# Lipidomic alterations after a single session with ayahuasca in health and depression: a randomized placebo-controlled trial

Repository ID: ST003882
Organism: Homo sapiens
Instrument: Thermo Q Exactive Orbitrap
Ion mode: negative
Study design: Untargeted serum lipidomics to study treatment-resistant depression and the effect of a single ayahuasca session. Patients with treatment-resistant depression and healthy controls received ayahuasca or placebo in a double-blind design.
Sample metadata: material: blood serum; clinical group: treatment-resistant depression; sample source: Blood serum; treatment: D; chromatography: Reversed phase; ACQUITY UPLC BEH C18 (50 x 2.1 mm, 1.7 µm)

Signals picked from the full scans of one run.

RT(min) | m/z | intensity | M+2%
7.98 | 345.2284 | 7.9e4 | -
7.99 | 567.2244 | 2.7e5 | -
7.99 | 241.1808 | 1.1e5 | -
7.99 | 403.2333 | 9.4e4 | -
7.99 | 187.1338 | 9.4e4 | -
7.99 | 229.0446 | 8.9e4 | -
7.99 | 393.1708 | 8.5e4 | -
7.99 | 332.8838 | 7.3e4 | -
8.00 | 140.9725 | 1.4e5 | -
8.00 | 661.5495 | 8.4e4 | -
8.00 | 159.1026 | 8.1e4 | -
8.01 | 141.0627 | 1.2e5 | -
8.01 | 285.1346 | 7.4e4 | -
8.01 | 299.1864 | 7.2e4 | -
8.01 | 494.8265 | 6.9e4 | -
8.03 | 515.2817 | 1.1e5 | -
8.03 | 375.2028 | 9.4e4 | -
8.03 | 343.1761 | 8.6e4 | -
8.04 | 173.1183 | 1.1e5 | -
8.04 | 407.1867 | 9.6e4 | -
8.05 | 300.2627 | 1.8e5 | -
8.05 | 452.0732 | 1.1e5 | -
8.05 | 331.1761 | 8.6e4 | -
8.05 | 465.3713 | 8.0e4 | -
8.06 | 417.3402 | 1.3e5 | -
8.06 | 165.0407 | 1.2e5 | -
8.06 | 599.2147 | 1.1e5 | -
8.06 | 118.9182 | 1.0e5 | -
8.06 | 314.9167 | 9.3e4 | -
8.06 | 390.2955 | 8.1e4 | -
8.07 | 659.5499 | 3.9e5 | -
8.07 | 492.2466 | 2.6e5 | -
8.07 | 845.6106 | 1.8e5 | -
8.07 | 141.0612 | 1.4e5 | -
8.07 | 419.2288 | 1.2e5 | -
8.07 | 158.9889 | 9.4e4 | -
8.09 | 271.2281 | 1.7e5 | -
8.09 | 186.1135 | 1.5e5 | -
8.09 | 621.2079 | 1.3e5 | -
8.09 | 259.1186 | 1.2e5 | -
8.09 | 568.2256 | 1.1e5 | -
8.09 | 403.1965 | 9.9e4 | -
8.09 | 490.8721 | 9.2e4 | -
8.09 | 472.2863 | 8.3e4 | -
8.09 | 389.2183 | 7.8e4 | -
8.09 | 159.9755 | 7.5e4 | -
8.09 | 111.0200 | 7.4e4 | -
8.10 | 345.1555 | 1.4e5 | -
8.10 | 227.1289 | 1.3e5 | -
8.10 | 333.1552 | 9.5e4 | -
8.10 | 389.1815 | 8.6e4 | -
8.11 | 246.9942 | 1.1e5 | -
8.11 | 445.2429 | 1.1e5 | -
8.11 | 440.2502 | 1.0e5 | -
8.11 | 155.1077 | 1.0e5 | -
8.11 | 241.0566 | 8.7e4 | -
8.11 | 118.0411 | 7.8e4 | -
8.12 | 159.1026 | 1.3e5 | -
8.12 | 387.3293 | 8.2e4 | -
8.14 | 282.2522 | 1.9e5 | -
8.14 | 299.1496 | 1.3e5 | -
8.14 | 116.4532 | 8.5e4 | -
8.15 | 112.0016 | 1.3e5 | -
8.15 | 299.1864 | 1.1e5 | -
8.15 | 157.0505 | 1.0e5 | -
8.15 | 141.0920 | 9.8e4 | -
8.15 | 475.2537 | 9.5e4 | -
8.16 | 778.5869 | 1.7e5 | -
8.16 | 203.0294 | 1.5e5 | -
8.16 | 466.4334 | 1.5e5 | -
8.16 | 487.2091 | 1.3e5 | -
8.16 | 403.2330 | 1.1e5 | -
8.17 | 561.4512 | 1.5e5 | -
8.17 | 300.0809 | 1.5e5 | -
8.17 | 249.1496 | 1.1e5 | -
8.17 | 122.0328 | 1.0e5 | -
8.17 | 187.1340 | 7.7e4 | -
8.19 | 762.5849 | 3.8e5 | -
8.19 | 141.0111 | 3.4e5 | -
8.19 | 468.2465 | 2.7e5 | -
8.19 | 319.0336 | 1.4e5 | -
8.19 | 285.2073 | 1.3e5 | -
8.19 | 401.1817 | 1.0e5 | -
8.20 | 485.2135 | 1.4e5 | -
8.20 | 113.0608 | 1.3e5 | -
8.20 | 243.1601 | 1.2e5 | -
8.20 | 565.2672 | 9.4e4 | -
8.21 | 465.0457 | 2.6e5 | -
8.21 | 213.0153 | 1.7e5 | -
8.21 | 474.8530 | 1.6e5 | -
8.21 | 535.4723 | 1.3e5 | -
8.21 | 225.1496 | 9.6e4 | -
8.22 | 118.9695 | 1.5e5 | -
8.22 | 127.0400 | 1.5e5 | -
8.22 | 153.0920 | 1.3e5 | -
8.22 | 625.2361 | 1.3e5 | -
8.23 | 215.1289 | 1.7e5 | -
8.23 | 681.5779 | 1.6e5 | -
8.23 | 301.1656 | 1.0e5 | -
8.23 | 478.9320 | 9.3e4 | -
8.23 | 118.9181 | 8.9e4 | -
8.25 | 407.2929 | 1.5e5 | -
8.25 | 168.0196 | 1.5e5 | -
8.25 | 257.2395 | 1.4e5 | -
8.25 | 437.0251 | 1.4e5 | -
8.25 | 256.9459 | 1.3e5 | -
8.25 | 257.1031 | 1.2e5 | -
8.26 | 775.6126 | 1.3e5 | -
8.26 | 149.0094 | 1.2e5 | -
8.26 | 466.4331 | 1.2e5 | -
8.26 | 203.0293 | 1.0e5 | -
8.26 | 129.0194 | 9.7e4 | -
8.27 | 283.1916 | 1.9e5 | -
8.27 | 245.9969 | 1.5e5 | -
8.27 | 147.9629 | 1.4e5 | -
8.27 | 688.3644 | 1.4e5 | -
8.27 | 588.3064 | 1.4e5 | -
8.27 | 466.5817 | 1.2e5 | -
8.27 | 396.9832 | 1.2e5 | -
8.27 | 413.2209 | 1.2e5 | -
8.27 | 333.1552 | 1.1e5 | -
8.28 | 180.0666 | 1.7e5 | -
8.28 | 341.1960 | 1.5e5 | -
8.28 | 440.2501 | 1.2e5 | -
8.28 | 200.9452 | 1.1e5 | -
8.28 | 182.9885 | 1.1e5 | -
8.28 | 113.0608 | 1.0e5 | -
8.28 | 134.8649 | 8.6e4 | -
8.29 | 597.2179 | 2.6e5 | -
8.29 | 532.2866 | 1.6e5 | -
8.29 | 248.0798 | 1.4e5 | -
8.29 | 509.3341 | 1.3e5 | -
8.29 | 378.0590 | 1.2e5 | -
8.29 | 366.2701 | 1.2e5 | -
8.29 | 173.0454 | 1.2e5 | -
8.29 | 186.1134 | 8.7e4 | -
8.31 | 465.5683 | 2.8e5 | -
8.31 | 675.5405 | 1.9e5 | -
8.31 | 412.9511 | 1.2e5 | -
8.31 | 253.1444 | 9.1e4 | -
8.32 | 241.1809 | 1.8e5 | -
8.32 | 285.0262 | 1.7e5 | -
8.32 | 125.0431 | 1.5e5 | -
8.32 | 371.2079 | 1.4e5 | -
8.32 | 415.2330 | 1.3e5 | -
8.32 | 390.2954 | 1.2e5 | -
8.32 | 229.0449 | 1.1e5 | -
8.33 | 141.0116 | 3.3e5 | -
8.33 | 125.0971 | 1.6e5 | -
8.33 | 343.1758 | 1.5e5 | -
8.33 | 159.9756 | 1.4e5 | -
8.33 | 229.1079 | 1.4e5 | -
8.33 | 285.2073 | 1.3e5 | -
8.33 | 523.2343 | 1.3e5 | -
8.33 | 112.0016 | 1.1e5 | -
8.33 | 171.0199 | 1.1e5 | -
8.34 | 465.5757 | 3.8e5 | -
8.34 | 242.2207 | 3.5e5 | -
8.34 | 336.9642 | 2.8e5 | -
8.34 | 100.9336 | 1.6e5 | -
8.34 | 463.3277 | 1.5e5 | -
8.34 | 323.2203 | 1.4e5 | -
8.34 | 549.2945 | 1.4e5 | -
8.34 | 621.2980 | 1.1e5 | -
8.34 | 203.9826 | 1.1e5 | -
8.34 | 387.3294 | 1.0e5 | -
8.36 | 271.1189 | 1.7e5 | -
8.36 | 717.4621 | 1.4e5 | -
8.36 | 624.2351 | 1.2e5 | -
8.36 | 565.3789 | 1.2e5 | -
8.36 | 459.2624 | 1.1e5 | -
8.37 | 465.0476 | 3.3e5 | -
8.37 | 217.0135 | 3.1e5 | -
8.37 | 141.0614 | 1.6e5 | -
8.37 | 217.0883 | 1.4e5 | -
8.37 | 259.1186 | 1.3e5 | -
8.37 | 291.0077 | 1.3e5 | -
8.37 | 294.8886 | 1.0e5 | -
8.38 | 406.2731 | 1.7e5 | -
8.38 | 239.1289 | 1.2e5 | -
8.38 | 375.8943 | 1.1e5 | -
8.38 | 155.1077 | 9.7e4 | -
8.39 | 521.2772 | 3.5e5 | -
8.39 | 315.1449 | 2.0e5 | -
8.39 | 393.1713 | 1.7e5 | -
8.39 | 140.9724 | 1.5e5 | -
8.39 | 347.1711 | 1.3e5 | -
8.39 | 317.1965 | 1.3e5 | -
8.39 | 586.3341 | 1.2e5 | -
8.39 | 479.3058 | 1.1e5 | -
8.39 | 358.9455 | 9.9e4 | -
8.41 | 341.1958 | 1.6e5 | -
8.41 | 276.9434 | 1.5e5 | -
8.41 | 116.9285 | 1.2e5 | -
8.41 | 173.0454 | 1.0e5 | -
8.42 | 141.0222 | 3.7e5 | -
8.42 | 392.9049 | 1.7e5 | -
8.42 | 731.4775 | 1.6e5 | -
8.43 | 481.2220 | 2.4e5 | -
8.43 | 273.1345 | 1.9e5 | -
8.43 | 283.1915 | 1.4e5 | -
8.43 | 691.3389 | 1.3e5 | -
8.43 | 543.3210 | 1.3e5 | -
8.44 | 506.2429 | 3.3e5 | -
8.44 | 465.5829 | 3.0e5 | -
8.44 | 287.0447 | 1.6e5 | -
8.44 | 625.2869 | 1.5e5 | -
8.44 | 163.0399 | 1.1e5 | -
8.45 | 503.2133 | 4.1e5 | -
8.45 | 141.0115 | 3.6e5 | -
8.45 | 676.2918 | 1.7e5 | -
8.45 | 280.2362 | 1.6e5 | -
8.45 | 141.0246 | 1.3e5 | -
8.45 | 158.9889 | 1.3e5 | -
8.45 | 187.1338 | 1.1e5 | -
8.47 | 465.0415 | 4.4e5 | -
8.47 | 217.0136 | 3.4e5 | -
8.47 | 463.2932 | 2.5e5 | -
8.47 | 228.2049 | 2.4e5 | -
8.47 | 299.1498 | 1.9e5 | -
8.47 | 484.3129 | 1.8e5 | -
8.47 | 359.2079 | 1.7e5 | -
8.47 | 441.0183 | 1.6e5 | -
8.47 | 216.9889 | 1.4e5 | -
8.47 | 216.0043 | 1.3e5 | -
8.47 | 201.0768 | 1.3e5 | -
8.47 | 301.1658 | 1.3e5 | -
8.47 | 693.3022 | 1.3e5 | -
8.47 | 241.1808 | 9.8e4 | -
8.48 | 345.1554 | 1.7e5 | -
8.48 | 257.1031 | 1.4e5 | -
8.48 | 389.1823 | 1.3e5 | -
8.49 | 173.0817 | 1.5e5 | -
8.49 | 200.1737 | 1.4e5 | -
8.49 | 466.5842 | 1.3e5 | -
8.49 | 268.9013 | 1.1e5 | -
8.50 | 418.9136 | 1.8e5 | -
8.50 | 311.9016 | 1.3e5 | -
8.50 | 245.1031 | 1.0e5 | -
8.51 | 391.3157 | 3.7e5 | -
8.51 | 448.2914 | 1.8e5 | -
8.51 | 168.0196 | 1.8e5 | -
8.51 | 174.9925 | 1.7e5 | -
8.53 | 460.3304 | 2.7e5 | -
8.53 | 267.2330 | 2.3e5 | -
8.53 | 660.5536 | 1.9e5 | -
8.53 | 548.2971 | 1.9e5 | -
8.53 | 256.9458 | 1.6e5 | -
8.54 | 844.6078 | 3.4e5 | -
8.54 | 731.4780 | 2.4e5 | -
8.54 | 357.1917 | 2.2e5 | -
8.54 | 495.3178 | 1.7e5 | -
8.54 | 387.2743 | 1.4e5 | -
8.54 | 629.3012 | 1.3e5 | -
8.54 | 259.1552 | 1.2e5 | -
8.54 | 131.0713 | 1.1e5 | -
8.55 | 317.1605 | 2.0e5 | -
8.55 | 199.0456 | 2.0e5 | -
8.55 | 551.4668 | 1.4e5 | -
8.55 | 125.0970 | 1.4e5 | -
8.55 | 351.2206 | 1.4e5 | -
8.56 | 141.0113 | 3.4e5 | -
8.56 | 239.1287 | 2.0e5 | -
8.56 | 113.0608 | 1.5e5 | -
8.57 | 391.3057 | 3.3e5 | -
8.57 | 417.3407 | 3.3e5 | -
8.57 | 621.2078 | 2.2e5 | -
8.57 | 209.0043 | 1.9e5 | -
8.57 | 347.1711 | 1.7e5 | -
8.57 | 442.9795 | 1.7e5 | -
8.57 | 274.9621 | 1.5e5 | -
8.57 | 301.1656 | 1.5e5 | -
8.57 | 158.9888 | 1.2e5 | -
8.59 | 401.2186 | 1.9e5 | -
8.59 | 330.8928 | 1.8e5 | -
8.59 | 200.9450 | 1.8e5 | -
8.59 | 466.0367 | 1.6e5 | -
8.59 | 203.9908 | 1.6e5 | -
8.59 | 551.3425 | 1.5e5 | -
8.59 | 159.9756 | 1.4e5 | -
8.60 | 217.0133 | 3.4e5 | -
8.60 | 423.3840 | 3.2e5 | -
8.60 | 298.1565 | 1.9e5 | -
8.60 | 180.0666 | 1.6e5 | -
8.60 | 100.9336 | 1.5e5 | -
8.60 | 259.1186 | 1.3e5 | -
8.60 | 354.0137 | 1.1e5 | -
8.60 | 269.0133 | 1.1e5 | -
8.61 | 162.0196 | 1.7e5 | -
8.61 | 593.5151 | 1.6e5 | -
8.61 | 329.1603 | 1.5e5 | -
8.61 | 122.0328 | 1.4e5 | -
8.61 | 545.0148 | 1.1e5 | -
8.62 | 465.5825 | 4.1e5 | -
8.62 | 537.4877 | 2.4e5 | -
8.62 | 407.2933 | 2.4e5 | -
8.62 | 794.5699 | 2.4e5 | -
8.62 | 217.1080 | 2.2e5 | -
8.62 | 675.5421 | 2.1e5 | -
8.62 | 203.0291 | 2.0e5 | -
8.62 | 465.3710 | 2.0e5 | -
8.62 | 300.2626 | 1.9e5 | -
8.62 | 213.1133 | 1.8e5 | -
8.62 | 248.0800 | 1.6e5 | -
8.62 | 689.3636 | 1.4e5 | -
8.62 | 376.2960 | 1.3e5 | -
8.62 | 157.0505 | 1.2e5 | -
8.64 | 318.9951 | 2.5e5 | -
8.64 | 216.9177 | 1.7e5 | -
8.64 | 224.9929 | 1.6e5 | -
8.65 | 203.0295 | 1.9e5 | -
8.65 | 259.1552 | 1.4e5 | -
8.65 | 182.9885 | 1.3e5 | -
8.66 | 447.3344 | 1.9e5 | -
8.66 | 438.2774 | 1.5e5 | -
8.66 | 126.9872 | 1.3e5 | -
8.66 | 241.1807 | 1.1e5 | -
8.67 | 141.0108 | 3.0e5 | -
8.67 | 446.2607 | 2.6e5 | -
8.67 | 243.1601 | 1.6e5 | -
8.67 | 487.2094 | 1.5e5 | -
8.67 | 317.1968 | 1.3e5 | -
8.67 | 357.1920 | 1.3e5 | -
8.68 | 325.3112 | 3.9e5 | -
8.68 | 687.5722 | 3.2e5 | -
8.68 | 168.0196 | 1.9e5 | -
8.68 | 412.8960 | 1.7e5 | -
8.68 | 173.1182 | 1.2e5 | -
8.70 | 217.0134 | 3.4e5 | -
8.70 | 366.2704 | 2.5e5 | -
8.70 | 466.2653 | 2.1e5 | -
8.70 | 766.2883 | 1.9e5 | -
8.70 | 203.9826 | 1.3e5 | -
8.71 | 529.2690 | 1.7e5 | -
8.71 | 285.2072 | 1.5e5 | -
8.71 | 510.3535 | 1.4e5 | -
8.71 | 732.4808 | 1.3e5 | -
8.71 | 148.9700 | 1.1e5 | -
8.71 | 141.0919 | 1.1e5 | -
8.72 | 531.2848 | 4.4e5 | -
8.72 | 375.2934 | 4.0e5 | -
8.72 | 466.3373 | 3.7e5 | -
8.72 | 542.3005 | 3.4e5 | -
8.72 | 331.1395 | 2.2e5 | -
8.72 | 364.9854 | 2.0e5 | -
8.72 | 241.1446 | 1.9e5 | -
8.72 | 125.0971 | 1.8e5 | -
8.72 | 301.0776 | 1.7e5 | -
8.72 | 378.0589 | 1.5e5 | -
8.73 | 396.3477 | 3.9e5 | -
8.73 | 336.9098 | 1.7e5 | -
8.73 | 176.9810 | 1.6e5 | -
8.74 | 595.2757 | 3.8e5 | -
8.74 | 202.0296 | 3.4e5 | -
8.74 | 515.2812 | 3.0e5 | -
8.74 | 616.2718 | 2.1e5 | -
8.74 | 327.2540 | 1.7e5 | -
8.74 | 687.5420 | 1.4e5 | -
8.74 | 345.1555 | 1.2e5 | -
8.76 | 297.2799 | 3.9e5 | -
8.76 | 465.3611 | 3.8e5 | -
8.76 | 377.0035 | 2.3e5 | -
8.76 | 243.1237 | 2.1e5 | -
8.76 | 565.2671 | 2.0e5 | -
8.76 | 199.1340 | 1.9e5 | -
8.76 | 567.2243 | 1.7e5 | -
8.76 | 298.1564 | 1.7e5 | -
8.76 | 183.0330 | 1.7e5 | -
8.76 | 224.0233 | 1.6e5 | -
8.76 | 313.2385 | 1.6e5 | -
8.76 | 301.1654 | 1.6e5 | -
8.76 | 549.2944 | 1.5e5 | -
8.76 | 657.3718 | 1.4e5 | -
8.76 | 401.1815 | 1.2e5 | -
8.76 | 127.0764 | 1.1e5 | -
8.77 | 407.2650 | 2.8e5 | -
8.77 | 693.3013 | 2.2e5 | -
8.77 | 270.2522 | 2.0e5 | -
8.77 | 126.9050 | 2.0e5 | -
8.77 | 112.9824 | 1.7e5 | -
8.77 | 100.9336 | 1.7e5 | -
8.77 | 415.2331 | 1.6e5 | -
8.77 | 331.1760 | 1.4e5 | -
8.77 | 264.9461 | 1.4e5 | -
8.77 | 358.9455 | 1.3e5 | -
8.78 | 465.5667 | 3.5e5 | -
8.78 | 580.3384 | 3.2e5 | -
8.78 | 671.2966 | 2.9e5 | -
8.78 | 913.5567 | 2.4e5 | -
8.78 | 793.5678 | 2.2e5 | -
8.78 | 215.0099 | 1.9e5 | -
8.78 | 839.5740 | 1.8e5 | -
8.78 | 173.0818 | 1.8e5 | -
8.78 | 131.0712 | 1.4e5 | -
8.79 | 855.5921 | 4.3e5 | -
8.79 | 625.2871 | 2.9e5 | -
8.79 | 778.5874 | 2.9e5 | -
8.79 | 776.6158 | 2.9e5 | -
8.79 | 840.5762 | 2.8e5 | -
8.79 | 116.3283 | 2.7e5 | -
